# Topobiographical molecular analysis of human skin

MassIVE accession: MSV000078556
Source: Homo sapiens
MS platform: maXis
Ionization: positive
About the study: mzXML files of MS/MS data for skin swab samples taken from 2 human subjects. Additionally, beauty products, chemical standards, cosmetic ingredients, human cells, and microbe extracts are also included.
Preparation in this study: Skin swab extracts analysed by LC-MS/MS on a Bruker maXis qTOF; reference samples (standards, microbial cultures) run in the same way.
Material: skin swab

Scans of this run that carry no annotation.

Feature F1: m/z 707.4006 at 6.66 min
129.0613 / 17%, 133.0881 / 15%, 177.1116 / 21%, 186.1263 / 15%,
221.1376 / 29%, 239.1555 / 19%, 265.1649 / 20%, 283.2630 / 100%,
284.2635 / 23%, 305.8751 / 15%, 358.6949 / 15%, 365.1338 / 31%,
368.2007 / 16%, 375.2313 / 14%, 412.3081 / 15%, 439.2882 / 14%,
587.4073 / 49%, 588.4194 / 42%, 606.4230 / 15%, 607.4485 / 15%,
624.4195 / 15%, 627.4668 / 49%, 628.4723 / 29%, 697.4370 / 15%,
697.9352 / 15%, 703.5319 / 28%, 704.5416 / 15%, 705.4083 / 19%

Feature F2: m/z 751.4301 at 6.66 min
109.1016 / 14%, 133.0826 / 31%, 134.0874 / 25%, 177.1092 / 20%,
187.0243 / 17%, 188.0953 / 14%, 199.1237 / 16%, 251.9685 / 14%,
265.1126 / 14%, 269.2496 / 14%, 283.1246 / 14%, 283.2630 / 46%,
284.2640 / 20%, 341.2820 / 15%, 439.1965 / 17%, 441.0109 / 15%,
631.4376 / 100%, 632.4422 / 66%, 633.4445 / 25%, 650.4528 / 32%,
651.4489 / 25%, 671.4970 / 23%, 725.9594 / 16%, 730.5144 / 16%,
741.4667 / 17%, 742.4709 / 23%, 747.5732 / 33%, 748.5683 / 34%

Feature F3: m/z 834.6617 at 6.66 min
221.1391 / 20%, 240.2390 / 12%, 243.1196 / 12%, 266.1787 / 12%,
283.2629 / 43%, 327.1979 / 11%, 390.9155 / 14%, 414.2251 / 11%,
441.9466 / 13%, 448.0699 / 14%, 484.8139 / 13%, 494.5632 / 14%,
525.2588 / 18%, 559.0811 / 11%, 639.3523 / 11%, 651.4388 / 12%,
675.3983 / 12%, 719.4840 / 14%, 737.0957 / 12%, 737.5009 / 100%,
738.4959 / 33%, 739.5131 / 15%, 751.3856 / 18%, 817.5904 / 20%,
827.0154 / 15%, 827.5404 / 14%, 828.0497 / 17%, 829.5699 / 14%

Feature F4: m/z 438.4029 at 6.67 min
133.0826 / 25%, 149.1315 / 8%, 151.0973 / 8%, 155.0996 / 10%,
177.1101 / 7%, 184.2136 / 7%, 195.1265 / 9%, 221.1377 / 7%,
239.1486 / 62%, 240.1515 / 11%, 240.1743 / 8%, 241.1458 / 8%,
253.1597 / 10%, 257.2473 / 7%, 271.2570 / 23%, 284.1066 / 8%,
308.6841 / 12%, 309.1998 / 9%, 315.2878 / 5%, 355.2815 / 13%,
391.2693 / 7%, 415.2372 / 8%, 419.2659 / 8%, 421.3528 / 100%,
422.3566 / 27%, 423.3602 / 12%

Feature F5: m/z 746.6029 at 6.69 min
133.0850 / 37%, 188.0980 / 24%, 243.1630 / 20%, 265.1580 / 29%,
273.2772 / 20%, 283.2605 / 70%, 284.2669 / 27%, 309.1928 / 31%,
315.3002 / 21%, 327.2915 / 20%, 393.2131 / 24%, 432.2867 / 20%,
543.7266 / 20%, 547.3364 / 28%, 569.3051 / 20%, 573.3301 / 21%,
631.4343 / 26%, 649.4437 / 100%, 650.4505 / 27%, 709.1624 / 23%,
718.7298 / 20%, 729.5294 / 82%, 730.5395 / 25%, 731.4965 / 20%,
738.9744 / 50%, 741.4602 / 29%, 741.9592 / 45%, 744.1241 / 23%

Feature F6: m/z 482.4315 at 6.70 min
115.9937 / 9%, 133.0851 / 23%, 134.0874 / 8%, 141.1609 / 7%,
157.1241 / 9%, 183.2122 / 14%, 193.1570 / 10%, 204.1517 / 8%,
227.2416 / 9%, 232.1271 / 7%, 239.1494 / 10%, 255.2328 / 7%,
271.2634 / 9%, 283.1720 / 58%, 283.2662 / 8%, 330.2439 / 10%,
360.8181 / 8%, 378.2234 / 7%, 380.1934 / 8%, 384.7333 / 9%,
436.7958 / 7%, 444.3071 / 8%, 444.8353 / 8%, 445.2925 / 8%,
465.3777 / 100%, 466.3771 / 21%, 471.8392 / 9%, 480.3547 / 8%

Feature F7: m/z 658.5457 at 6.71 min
131.0703 / 13%, 133.0866 / 22%, 155.1053 / 10%, 177.1119 / 27%,
221.1385 / 12%, 265.1634 / 11%, 271.2598 / 12%, 283.2640 / 63%,
284.2670 / 16%, 295.9465 / 10%, 309.1933 / 13%, 315.2953 / 10%,
327.1968 / 11%, 353.2196 / 12%, 355.2768 / 10%, 459.2821 / 38%,
520.3631 / 9%, 525.2722 / 10%, 614.7451 / 10%, 617.3654 / 12%,
629.3499 / 11%, 641.4838 / 100%, 642.4861 / 42%, 654.0652 / 11%,
655.0876 / 11%, 656.0612 / 15%, 656.3907 / 19%, 656.7156 / 9%

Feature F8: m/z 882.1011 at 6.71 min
112.1231 / 8%, 133.0850 / 10%, 177.1099 / 33%, 221.1303 / 8%,
283.2639 / 100%, 284.2671 / 27%, 287.1429 / 8%, 311.2865 / 8%,
319.8530 / 8%, 327.2864 / 10%, 333.1843 / 9%, 378.1248 / 7%,
393.2141 / 12%, 437.2382 / 10%, 481.2576 / 16%, 499.3650 / 13%,
525.2865 / 9%, 569.3907 / 10%, 635.3392 / 9%, 782.5337 / 8%,
798.0093 / 8%, 811.4435 / 8%, 818.9991 / 10%, 841.0063 / 10%,
878.6414 / 9%, 879.5829 / 57%, 880.0825 / 78%, 880.5742 / 42%

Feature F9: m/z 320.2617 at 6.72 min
91.0603 / 8%, 145.0864 / 100%, 146.0880 / 7%, 147.0919 / 10%,
173.0824 / 7%, 191.0820 / 8%, 193.1929 / 7%, 201.1460 / 39%,
215.1796 / 7%, 247.1133 / 7%, 247.1508 / 7%, 278.9098 / 7%,
303.2196 / 7%, 304.2120 / 7%, 318.2053 / 8%

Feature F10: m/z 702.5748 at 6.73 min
133.0860 / 30%, 175.7880 / 14%, 177.1110 / 19%, 184.1247 / 13%,
261.1310 / 14%, 283.2633 / 61%, 284.2672 / 32%, 349.1873 / 17%,
397.2437 / 13%, 419.2277 / 14%, 437.2295 / 13%, 459.2742 / 15%,
503.3112 / 33%, 504.3085 / 15%, 505.3392 / 16%, 547.3350 / 16%,
641.4760 / 13%, 642.0300 / 13%, 685.5118 / 100%, 686.4429 / 15%,
686.5120 / 30%, 687.5166 / 22%, 694.9551 / 36%, 697.4438 / 20%,
698.4389 / 13%, 698.7343 / 14%, 699.4229 / 16%, 700.4154 / 20%

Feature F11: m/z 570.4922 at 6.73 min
127.1487 / 9%, 135.1093 / 12%, 175.0165 / 9%, 177.1139 / 48%,
221.1406 / 15%, 222.1411 / 9%, 255.2327 / 31%, 256.2328 / 30%,
266.1744 / 9%, 283.2619 / 24%, 312.2083 / 11%, 315.2934 / 13%,
325.2030 / 10%, 327.2069 / 14%, 354.1892 / 12%, 371.2288 / 31%,
373.2277 / 9%, 407.2185 / 9%, 421.3433 / 11%, 447.3760 / 9%,
486.0582 / 10%, 551.9962 / 10%, 553.4312 / 100%, 554.4321 / 33%,
555.4348 / 19%, 562.8910 / 13%, 568.3354 / 9%, 568.6602 / 11%

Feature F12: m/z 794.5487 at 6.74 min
89.0585 / 8%, 112.0494 / 8%, 133.0857 / 25%, 155.0708 / 14%,
177.1136 / 24%, 219.2054 / 8%, 226.1116 / 8%, 242.9958 / 13%,
283.2636 / 100%, 284.2679 / 21%, 349.2505 / 9%, 365.1287 / 8%,
455.3325 / 10%, 479.2389 / 12%, 481.2555 / 8%, 560.3091 / 9%,
656.3911 / 9%, 684.0758 / 13%, 703.6778 / 9%, 773.9866 / 8%,
783.5381 / 10%, 786.5082 / 11%, 790.5873 / 33%, 791.5228 / 53%,
791.5875 / 24%, 792.0273 / 68%, 792.5236 / 30%, 793.0281 / 17%

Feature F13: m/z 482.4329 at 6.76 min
111.1164 / 5%, 133.0854 / 16%, 134.0887 / 4%, 139.1437 / 4%,
141.1065 / 4%, 175.1242 / 4%, 177.1118 / 13%, 179.1143 / 4%,
190.9967 / 4%, 221.1337 / 8%, 239.1479 / 8%, 245.9861 / 4%,
255.2336 / 7%, 271.2628 / 7%, 283.1744 / 93%, 284.1775 / 22%,
285.1771 / 9%, 312.7388 / 4%, 315.2892 / 5%, 357.1753 / 4%,
377.2127 / 4%, 400.3130 / 6%, 445.8085 / 5%, 450.2862 / 4%,
465.3779 / 100%, 465.4500 / 5%, 466.3791 / 20%, 467.3886 / 8%

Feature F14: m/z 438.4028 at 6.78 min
107.9645 / 5%, 113.1305 / 4%, 117.0883 / 4%, 133.0837 / 8%,
135.1023 / 5%, 151.0940 / 8%, 177.1108 / 10%, 195.1210 / 8%,
199.1238 / 5%, 207.1711 / 4%, 211.0436 / 6%, 221.1407 / 4%,
239.1486 / 100%, 240.1521 / 14%, 241.1553 / 4%, 333.2930 / 4%,
340.2140 / 5%, 348.7267 / 4%, 355.2907 / 4%, 362.7807 / 5%,
372.1138 / 4%, 421.3514 / 99%, 422.3565 / 52%, 423.3575 / 6%,
435.8116 / 5%, 436.2874 / 4%, 438.4053 / 5%

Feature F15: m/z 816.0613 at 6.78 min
113.0564 / 6%, 133.0856 / 14%, 177.1122 / 6%, 243.1212 / 7%,
255.2264 / 5%, 283.1708 / 6%, 283.2633 / 100%, 284.2654 / 32%,
305.1628 / 5%, 331.1747 / 8%, 371.2275 / 5%, 375.2017 / 5%,
393.2059 / 7%, 437.2333 / 9%, 481.2635 / 11%, 525.2953 / 6%,
569.3130 / 5%, 774.4647 / 5%, 805.0280 / 6%, 805.5348 / 12%,
806.0175 / 8%, 807.5012 / 6%, 808.5080 / 5%, 812.8639 / 5%,
813.5386 / 59%, 814.0401 / 65%, 814.3846 / 6%, 814.5399 / 32%

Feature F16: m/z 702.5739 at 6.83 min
113.0598 / 16%, 115.0749 / 16%, 133.0860 / 35%, 199.1184 / 19%,
251.0765 / 28%, 276.8187 / 20%, 283.2638 / 100%, 284.2673 / 38%,
287.1493 / 27%, 327.1911 / 19%, 434.2901 / 16%, 434.7976 / 17%,
479.2795 / 17%, 481.2564 / 16%, 503.3002 / 41%, 503.3902 / 16%,
504.3197 / 20%, 553.3285 / 16%, 567.3245 / 17%, 576.3528 / 18%,
583.0160 / 18%, 685.5106 / 43%, 686.5248 / 25%, 694.9560 / 41%,
695.4489 / 29%, 697.4398 / 24%, 697.9406 / 37%, 700.0754 / 19%

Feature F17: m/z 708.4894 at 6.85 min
111.0457 / 8%, 133.0850 / 16%, 155.0700 / 16%, 237.1430 / 9%,
239.2387 / 11%, 243.1198 / 10%, 283.2628 / 100%, 284.2691 / 21%,
285.2669 / 23%, 291.2149 / 8%, 335.1724 / 8%, 365.1393 / 13%,
396.9174 / 8%, 457.2235 / 10%, 507.5762 / 8%, 632.4591 / 9%,
683.4104 / 8%, 684.4431 / 8%, 686.0585 / 9%, 689.6720 / 8%,
696.4710 / 8%, 697.4393 / 11%, 698.9366 / 13%, 705.4267 / 24%,
705.9519 / 73%, 706.4496 / 51%, 706.6660 / 10%, 706.9529 / 35%

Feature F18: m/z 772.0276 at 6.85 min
117.0913 / 5%, 123.1166 / 4%, 133.0846 / 9%, 157.1216 / 3%,
175.0964 / 3%, 177.1130 / 6%, 243.1211 / 6%, 283.2636 / 100%,
284.2666 / 20%, 287.1496 / 4%, 305.1625 / 3%, 327.1907 / 3%,
349.1874 / 3%, 481.2610 / 3%, 525.2984 / 3%, 569.3107 / 3%,
616.6539 / 3%, 730.4274 / 4%, 731.4412 / 3%, 760.9880 / 8%,
761.4929 / 7%, 763.4780 / 5%, 763.9850 / 5%, 764.4562 / 3%,
768.9478 / 3%, 769.5073 / 57%, 770.0115 / 40%, 770.5140 / 22%

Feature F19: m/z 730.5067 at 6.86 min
113.0639 / 5%, 123.1188 / 5%, 133.0872 / 10%, 149.0829 / 5%,
177.1129 / 8%, 243.1165 / 7%, 283.2635 / 100%, 284.2645 / 19%,
419.2274 / 5%, 437.2354 / 7%, 482.2712 / 5%, 488.9243 / 5%,
525.2876 / 6%, 526.2909 / 8%, 565.1995 / 5%, 630.0261 / 5%,
673.0184 / 5%, 686.4216 / 6%, 719.4482 / 17%, 719.9503 / 6%,
726.4974 / 5%, 726.7952 / 5%, 726.9774 / 8%, 727.4321 / 16%,
727.9623 / 46%, 728.4551 / 67%, 728.8591 / 5%, 728.9630 / 21%

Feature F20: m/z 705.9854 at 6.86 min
133.0879 / 6%, 137.0573 / 9%, 215.0937 / 7%, 222.1465 / 6%,
261.1282 / 7%, 283.2618 / 100%, 284.2651 / 27%, 287.1397 / 7%,
303.1343 / 7%, 311.2933 / 8%, 365.1382 / 14%, 437.2402 / 7%,
513.0912 / 7%, 624.0221 / 6%, 640.3782 / 7%, 672.9824 / 9%,
693.7448 / 7%, 694.9585 / 10%, 695.4612 / 11%, 695.9686 / 7%,
697.4275 / 10%, 697.7251 / 7%, 697.9304 / 10%, 702.5214 / 7%,
703.4696 / 46%, 703.9699 / 66%, 704.1837 / 7%, 704.4735 / 26%

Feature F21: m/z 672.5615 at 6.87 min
115.1118 / 52%, 117.0926 / 42%, 133.0884 / 23%, 173.1531 / 92%,
174.1609 / 16%, 177.1189 / 17%, 196.1220 / 14%, 198.1178 / 15%,
209.1097 / 15%, 231.1952 / 46%, 233.1741 / 22%, 241.0841 / 15%,
251.0510 / 14%, 265.1677 / 21%, 283.2620 / 100%, 284.2636 / 36%,
289.2363 / 38%, 290.2405 / 17%, 303.1639 / 15%, 309.2837 / 33%,
311.2919 / 15%, 347.2774 / 18%, 405.3335 / 17%, 425.3084 / 15%,
553.3419 / 16%, 655.4966 / 71%, 656.5053 / 35%, 664.4616 / 25%

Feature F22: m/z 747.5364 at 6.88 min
133.0868 / 18%, 175.0953 / 4%, 178.1179 / 4%, 220.9336 / 4%,
221.1464 / 5%, 242.1348 / 5%, 266.1755 / 4%, 283.2634 / 100%,
284.2670 / 23%, 305.1592 / 5%, 309.2828 / 4%, 309.9218 / 4%,
349.1810 / 7%, 375.9280 / 4%, 611.3874 / 4%, 675.4681 / 4%,
683.3995 / 4%, 708.9218 / 6%, 724.4013 / 4%, 727.4171 / 4%,
738.9825 / 12%, 739.4836 / 12%, 740.4706 / 4%, 741.4009 / 5%,
741.4568 / 7%, 742.4675 / 6%, 743.7895 / 4%, 745.5002 / 6%

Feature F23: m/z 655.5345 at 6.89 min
115.1117 / 47%, 116.1136 / 8%, 117.0907 / 23%, 133.0884 / 7%,
159.1379 / 11%, 173.1535 / 100%, 174.1569 / 13%, 175.1311 / 11%,
231.1953 / 39%, 232.1963 / 9%, 233.1770 / 13%, 233.2033 / 7%,
251.7350 / 7%, 283.2612 / 32%, 289.2362 / 15%, 291.2181 / 14%,
309.2786 / 8%, 310.2825 / 7%, 334.0266 / 8%, 337.0968 / 7%,
347.2730 / 8%, 459.2773 / 9%, 479.2877 / 7%, 500.8393 / 7%,
644.4499 / 7%, 650.8503 / 7%, 650.9250 / 12%, 653.3990 / 7%

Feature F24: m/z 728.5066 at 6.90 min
133.0860 / 13%, 173.0885 / 5%, 177.1111 / 15%, 181.0914 / 7%,
188.1089 / 5%, 191.1808 / 5%, 243.1196 / 5%, 255.2331 / 43%,
256.2355 / 8%, 261.1298 / 6%, 270.1409 / 5%, 283.2641 / 100%,
284.2656 / 37%, 285.2707 / 8%, 305.1558 / 8%, 311.2901 / 7%,
375.1942 / 7%, 387.1979 / 6%, 455.3292 / 6%, 613.3438 / 7%,
691.1238 / 6%, 716.9730 / 13%, 717.9834 / 7%, 719.4419 / 8%,
725.4835 / 50%, 725.9885 / 23%, 726.4876 / 24%, 726.9896 / 8%

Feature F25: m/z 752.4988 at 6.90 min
95.0488 / 5%, 141.1089 / 5%, 155.0707 / 6%, 165.1107 / 6%,
177.1137 / 11%, 215.1590 / 6%, 283.2632 / 93%, 284.2673 / 13%,
287.1451 / 6%, 311.3029 / 8%, 312.2503 / 6%, 525.2912 / 7%,
539.9040 / 5%, 596.9957 / 6%, 612.9271 / 6%, 614.3258 / 5%,
631.4340 / 8%, 647.3907 / 6%, 664.6786 / 6%, 668.1172 / 6%,
688.4347 / 6%, 708.9212 / 10%, 740.4731 / 6%, 741.9574 / 12%,
749.4444 / 14%, 749.9733 / 85%, 750.4758 / 100%, 750.9794 / 39%

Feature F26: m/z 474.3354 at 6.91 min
97.1032 / 7%, 109.1058 / 8%, 115.0791 / 7%, 133.0889 / 12%,
177.1110 / 6%, 195.1243 / 8%, 196.1294 / 9%, 199.1014 / 6%,
201.1658 / 6%, 215.1358 / 6%, 248.1707 / 7%, 271.2794 / 7%,
277.1428 / 7%, 283.1492 / 7%, 316.1799 / 7%, 377.3259 / 100%,
378.3305 / 18%, 385.1742 / 7%, 394.3494 / 17%, 395.1428 / 10%,
395.3530 / 7%, 399.3055 / 7%, 413.1537 / 8%, 416.0644 / 6%,
428.1534 / 7%, 445.2213 / 7%, 471.3012 / 6%, 472.3664 / 7%

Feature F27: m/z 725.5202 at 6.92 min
109.0269 / 9%, 109.1037 / 9%, 131.0703 / 10%, 133.0849 / 34%,
139.0711 / 11%, 157.0851 / 9%, 187.1014 / 9%, 201.1095 / 9%,
240.2391 / 9%, 255.2299 / 32%, 283.2638 / 100%, 284.2673 / 33%,
288.1390 / 9%, 293.0635 / 9%, 337.1104 / 22%, 349.1887 / 13%,
383.1907 / 9%, 439.7427 / 9%, 455.1597 / 10%, 481.2647 / 10%,
574.3066 / 9%, 587.4116 / 11%, 662.4102 / 9%, 716.9757 / 13%,
719.4739 / 13%, 722.6851 / 9%, 723.4744 / 14%, 723.8819 / 10%

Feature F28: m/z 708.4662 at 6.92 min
243.1228 / 15%, 261.1374 / 13%, 283.2628 / 100%, 284.2691 / 17%,
285.2719 / 9%, 285.7142 / 8%, 290.1471 / 10%, 321.1094 / 8%,
327.3041 / 9%, 332.1762 / 9%, 332.2052 / 8%, 349.1786 / 12%,
350.1874 / 9%, 353.2112 / 10%, 365.1346 / 16%, 366.1381 / 10%,
383.1763 / 8%, 426.2563 / 10%, 437.7896 / 9%, 507.1462 / 8%,
511.2557 / 9%, 613.3458 / 11%, 697.4279 / 13%, 697.9338 / 24%,
698.4342 / 12%, 705.9539 / 18%, 706.4526 / 11%, 706.8773 / 12%

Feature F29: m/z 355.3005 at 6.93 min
142.9396 / 84%, 150.1385 / 100%, 193.1156 / 80%, 197.2167 / 72%,
203.9388 / 84%, 259.2656 / 80%, 285.1601 / 88%, 313.0098 / 92%,
314.2834 / 68%, 331.3012 / 68%

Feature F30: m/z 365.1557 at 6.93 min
139.0735 / 96%, 163.1470 / 88%, 179.1836 / 88%, 218.1940 / 88%,
236.9379 / 100%, 236.9624 / 88%, 347.3080 / 79%

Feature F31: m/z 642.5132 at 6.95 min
111.0394 / 8%, 133.0863 / 25%, 161.1175 / 12%, 177.1120 / 10%,
208.1137 / 8%, 221.1346 / 11%, 249.1300 / 8%, 255.2312 / 100%,
256.2378 / 14%, 263.2320 / 7%, 283.2617 / 44%, 284.2686 / 10%,
285.2708 / 8%, 287.1476 / 11%, 288.1727 / 8%, 309.2714 / 11%,
314.8696 / 8%, 327.2807 / 10%, 329.2150 / 7%, 459.2899 / 10%,
459.6583 / 7%, 461.9501 / 8%, 625.4523 / 25%, 626.4475 / 14%,
631.3959 / 22%, 631.8865 / 11%, 639.4229 / 7%, 640.8766 / 7%

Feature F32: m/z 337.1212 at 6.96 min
140.0905 / 95%, 151.1047 / 100%, 213.1602 / 100%, 267.0001 / 86%

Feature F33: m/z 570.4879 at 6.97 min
89.0585 / 8%, 113.0576 / 7%, 115.1102 / 8%, 117.0904 / 8%,
129.9754 / 8%, 133.0864 / 12%, 161.1174 / 8%, 174.1548 / 7%,
177.1102 / 15%, 194.1613 / 8%, 227.2370 / 9%, 265.1684 / 9%,
271.2642 / 15%, 283.1826 / 8%, 283.2595 / 8%, 315.2895 / 13%,
327.1944 / 7%, 371.2299 / 9%, 408.2220 / 9%, 420.2110 / 8%,
443.3382 / 16%, 487.3513 / 10%, 492.2801 / 9%, 528.0010 / 8%,
543.2214 / 10%, 553.4301 / 100%, 554.4332 / 32%, 568.8640 / 10%

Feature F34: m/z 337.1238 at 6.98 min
91.0566 / 88%, 123.0815 / 100%, 151.0965 / 88%, 181.0836 / 85%,
266.1240 / 77%, 272.9161 / 85%, 320.2908 / 73%

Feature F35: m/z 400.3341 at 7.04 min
206.8679 / 95%, 244.8961 / 86%, 271.1255 / 86%, 359.1923 / 100%,
397.2105 / 95%, 398.1343 / 91%

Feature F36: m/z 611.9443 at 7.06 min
155.0774 / 7%, 158.9637 / 8%, 199.1238 / 9%, 210.1464 / 7%,
283.2666 / 6%, 303.2002 / 7%, 308.2268 / 7%, 311.2876 / 7%,
337.1005 / 5%, 465.0833 / 7%, 489.9933 / 7%, 509.0148 / 8%,
510.4063 / 9%, 511.4174 / 8%, 528.4333 / 6%, 531.3846 / 100%,
531.7263 / 9%, 532.3932 / 38%, 533.3950 / 11%, 564.3965 / 7%,
600.9323 / 7%, 601.4294 / 12%, 604.0359 / 8%, 605.0135 / 10%,
609.4402 / 7%, 609.7517 / 7%, 609.9376 / 26%, 610.3901 / 7%

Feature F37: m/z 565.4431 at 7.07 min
115.0770 / 23%, 117.0927 / 33%, 119.0868 / 23%, 133.0873 / 35%,
177.1059 / 25%, 250.8371 / 20%, 251.1205 / 23%, 259.1835 / 22%,
267.1822 / 20%, 285.2810 / 21%, 402.8493 / 21%, 416.3282 / 20%,
459.2793 / 22%, 479.7278 / 22%, 489.7516 / 21%, 524.6489 / 27%,
526.8416 / 21%, 531.1812 / 20%, 554.3765 / 20%, 556.8970 / 100%,
557.1699 / 22%, 557.3842 / 43%, 557.9043 / 39%, 559.3749 / 33%,
560.4080 / 23%, 560.8788 / 21%, 562.7119 / 29%, 563.3327 / 33%

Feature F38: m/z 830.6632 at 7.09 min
115.0758 / 42%, 157.1223 / 79%, 161.0435 / 49%, 177.1097 / 38%,
215.1628 / 75%, 216.1664 / 43%, 238.0592 / 38%, 269.2507 / 40%,
273.2028 / 100%, 281.2401 / 43%, 283.2621 / 75%, 311.2970 / 72%,
312.2925 / 38%, 331.2564 / 38%, 337.1026 / 43%, 349.2616 / 43%,
359.7841 / 38%, 372.9159 / 47%, 620.4467 / 40%, 733.9309 / 49%,
786.5038 / 43%, 787.0671 / 38%, 793.5449 / 49%, 813.5961 / 40%,
819.2380 / 55%, 825.1896 / 47%, 828.0477 / 53%, 829.0320 / 40%

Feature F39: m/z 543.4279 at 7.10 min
133.0880 / 23%, 175.1296 / 19%, 177.1124 / 22%, 185.8932 / 20%,
221.1347 / 21%, 261.1749 / 19%, 288.9326 / 23%, 289.1219 / 19%,
295.1945 / 20%, 317.7019 / 22%, 329.3017 / 21%, 377.2168 / 19%,
436.7771 / 19%, 439.2509 / 29%, 495.3330 / 19%, 505.1378 / 20%,
510.0022 / 21%, 519.1257 / 21%, 526.3735 / 21%, 533.0107 / 23%,
534.8828 / 84%, 534.9955 / 30%, 535.3859 / 100%, 535.8887 / 46%,
537.3586 / 57%, 537.8685 / 29%, 540.3940 / 34%, 540.8516 / 24%

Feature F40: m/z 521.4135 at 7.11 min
102.0649 / 10%, 107.9646 / 10%, 133.0868 / 19%, 146.0943 / 11%,
177.1147 / 15%, 221.1393 / 10%, 262.2074 / 12%, 280.0998 / 11%,
300.2132 / 12%, 307.2747 / 10%, 327.7631 / 18%, 343.7364 / 11%,
395.1924 / 15%, 414.7635 / 15%, 415.2602 / 12%, 435.3927 / 12%,
470.8338 / 10%, 475.3397 / 18%, 484.3460 / 10%, 500.3414 / 10%,
502.3179 / 10%, 512.8719 / 100%, 513.3704 / 58%, 513.8763 / 13%,
515.3490 / 22%, 515.8507 / 19%, 516.3452 / 17%, 519.8328 / 11%

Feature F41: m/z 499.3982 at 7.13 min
102.0689 / 6%, 117.0905 / 13%, 141.1633 / 8%, 144.0789 / 8%,
210.1177 / 7%, 232.1251 / 8%, 265.1624 / 7%, 276.8517 / 8%,
341.2050 / 7%, 384.2434 / 8%, 392.7466 / 15%, 393.2502 / 10%,
395.2289 / 9%, 396.2750 / 11%, 404.2351 / 7%, 448.3312 / 12%,
450.8116 / 12%, 451.3265 / 7%, 451.8193 / 8%, 453.2935 / 7%,
482.3463 / 7%, 486.3432 / 7%, 490.8596 / 100%, 491.3597 / 83%,
491.8638 / 24%, 493.3363 / 52%, 493.8354 / 17%, 497.3616 / 13%

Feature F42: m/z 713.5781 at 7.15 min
115.1115 / 20%, 115.1302 / 5%, 117.0910 / 10%, 124.0804 / 6%,
173.1528 / 100%, 175.1312 / 6%, 214.1425 / 4%, 229.1470 / 5%,
231.1964 / 46%, 232.2007 / 10%, 233.1743 / 15%, 234.1763 / 5%,
243.1289 / 4%, 256.1643 / 4%, 259.0841 / 4%, 281.1687 / 4%,
289.2375 / 12%, 311.2900 / 4%, 332.7017 / 4%, 338.2111 / 5%,
347.2823 / 6%, 349.2707 / 5%, 354.7110 / 5%, 367.2637 / 10%,
405.3183 / 5%, 503.2984 / 6%, 522.3467 / 4%, 700.4667 / 4%

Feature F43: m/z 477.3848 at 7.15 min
102.0648 / 11%, 121.0408 / 10%, 121.0561 / 9%, 133.0855 / 20%,
150.9873 / 11%, 201.9900 / 9%, 212.1542 / 11%, 254.1413 / 11%,
311.1447 / 10%, 313.2770 / 11%, 327.7664 / 12%, 333.1785 / 11%,
347.1691 / 9%, 347.3061 / 10%, 362.2212 / 14%, 369.8278 / 11%,
371.2131 / 9%, 373.7187 / 10%, 382.2143 / 11%, 417.1964 / 9%,
440.3098 / 11%, 451.3754 / 10%, 460.3331 / 18%, 468.8454 / 100%,
469.3449 / 86%, 469.8484 / 43%, 471.3200 / 50%, 471.8258 / 27%

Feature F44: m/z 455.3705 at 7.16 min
133.0871 / 14%, 161.1344 / 10%, 177.1137 / 12%, 188.1039 / 10%,
199.1239 / 11%, 221.1361 / 10%, 254.1319 / 10%, 276.1607 / 10%,
285.2790 / 19%, 296.1963 / 10%, 327.7630 / 10%, 328.2647 / 10%,
348.7196 / 19%, 351.2040 / 17%, 352.2516 / 10%, 353.2113 / 13%,
372.1447 / 10%, 378.2138 / 10%, 438.3144 / 22%, 438.8259 / 16%,
446.8335 / 100%, 447.3343 / 91%, 447.8305 / 28%, 448.3353 / 10%,
448.7680 / 11%, 449.3109 / 93%, 449.8136 / 13%, 450.3162 / 11%

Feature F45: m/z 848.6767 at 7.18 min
89.0586 / 21%, 131.0683 / 22%, 133.0867 / 69%, 134.0920 / 21%,
155.0873 / 22%, 155.1839 / 21%, 175.1060 / 22%, 177.1113 / 34%,
235.1266 / 20%, 236.8614 / 20%, 265.1646 / 26%, 286.2833 / 20%,
309.1972 / 25%, 311.2915 / 66%, 321.8010 / 19%, 329.3096 / 21%,
353.9815 / 21%, 428.1755 / 23%, 442.2563 / 21%, 454.2314 / 22%,
465.8685 / 21%, 487.3215 / 24%, 831.6086 / 100%, 832.6069 / 47%,
833.5999 / 38%, 841.0457 / 27%, 841.5524 / 24%, 842.1528 / 21%

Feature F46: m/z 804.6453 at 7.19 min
133.0877 / 81%, 177.1112 / 51%, 186.0858 / 43%, 221.1348 / 43%,
241.2572 / 43%, 251.0480 / 38%, 283.2604 / 53%, 311.1823 / 60%,
312.2997 / 64%, 330.7140 / 47%, 350.4182 / 40%, 353.2188 / 40%,
366.1353 / 40%, 411.7487 / 43%, 443.1766 / 40%, 481.2618 / 40%,
574.6356 / 42%, 593.4843 / 42%, 644.2788 / 53%, 680.4927 / 38%,
700.8907 / 40%, 721.4031 / 45%, 773.4448 / 38%, 787.5737 / 100%,
788.5775 / 72%, 800.0328 / 53%, 801.5250 / 49%, 802.5934 / 49%

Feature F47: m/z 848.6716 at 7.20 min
91.0470 / 36%, 95.0493 / 38%, 104.0630 / 36%, 109.1037 / 43%,
123.9520 / 40%, 134.0943 / 36%, 177.1082 / 38%, 227.2010 / 36%,
230.0901 / 40%, 240.2514 / 34%, 283.1793 / 38%, 309.1896 / 38%,
311.2961 / 100%, 367.1830 / 34%, 438.3013 / 34%, 441.2601 / 40%,
464.2434 / 40%, 469.0406 / 34%, 476.1027 / 36%, 525.2852 / 55%,
680.0620 / 40%, 770.9969 / 38%, 833.0422 / 45%, 840.0479 / 41%,
841.0704 / 81%, 841.5602 / 86%, 842.0381 / 47%, 843.5272 / 38%

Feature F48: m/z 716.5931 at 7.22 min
115.1113 / 45%, 117.0930 / 30%, 133.0871 / 16%, 173.0807 / 14%,
173.1539 / 100%, 175.1342 / 18%, 177.1083 / 30%, 178.1179 / 21%,
209.1503 / 20%, 231.1984 / 41%, 248.1863 / 16%, 266.1690 / 14%,
283.2626 / 37%, 289.2438 / 17%, 292.2607 / 16%, 311.2959 / 22%,
312.2960 / 14%, 378.7744 / 14%, 415.0064 / 16%, 425.1076 / 20%,
507.2848 / 15%, 591.3499 / 17%, 610.6749 / 15%, 644.1976 / 15%,
699.5295 / 33%, 700.5214 / 51%, 707.4374 / 17%, 713.4415 / 19%

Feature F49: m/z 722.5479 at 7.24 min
108.0885 / 39%, 118.0887 / 42%, 133.0886 / 56%, 135.0838 / 36%,
148.0555 / 39%, 173.1540 / 55%, 198.0984 / 36%, 243.1476 / 37%,
270.1541 / 42%, 283.2588 / 87%, 288.1761 / 42%, 311.2906 / 100%,
312.2984 / 50%, 315.2014 / 44%, 349.1910 / 36%, 454.8120 / 44%,
459.7181 / 41%, 675.9672 / 39%, 702.5246 / 44%, 704.7646 / 42%,
710.9302 / 41%, 715.4293 / 42%, 718.5532 / 80%, 719.0979 / 44%,
719.4578 / 50%, 719.5606 / 50%, 719.9459 / 44%, 720.9827 / 59%

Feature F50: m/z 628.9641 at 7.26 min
99.1356 / 5%, 121.1043 / 5%, 133.0864 / 15%, 175.0939 / 5%,
233.1248 / 5%, 283.2623 / 100%, 284.2683 / 13%, 311.2943 / 10%,
381.7248 / 5%, 473.7630 / 5%, 476.2849 / 5%, 476.7797 / 4%,
499.3811 / 4%, 541.7721 / 5%, 551.3516 / 5%, 567.3065 / 7%,
601.6002 / 5%, 611.3483 / 4%, 611.4703 / 5%, 619.9073 / 12%,
620.4033 / 8%, 622.9054 / 4%, 623.3907 / 8%, 624.4446 / 5%,
625.4214 / 6%, 625.7407 / 5%, 626.3041 / 4%, 627.0401 / 5%

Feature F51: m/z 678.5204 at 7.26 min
132.0737 / 18%, 177.1100 / 27%, 255.1503 / 18%, 274.1456 / 18%,
282.2700 / 18%, 283.2592 / 45%, 284.2576 / 18%, 311.1973 / 24%,
311.2935 / 100%, 312.2966 / 19%, 327.1909 / 31%, 337.1005 / 37%,
365.1319 / 42%, 407.2545 / 19%, 437.2338 / 22%, 576.0326 / 18%,
613.3514 / 18%, 617.3060 / 18%, 657.4892 / 25%, 664.0946 / 18%,
664.3457 / 18%, 664.7762 / 21%, 666.4176 / 22%, 671.0944 / 19%,
673.4315 / 25%, 674.9354 / 27%, 675.5357 / 20%, 676.9554 / 29%
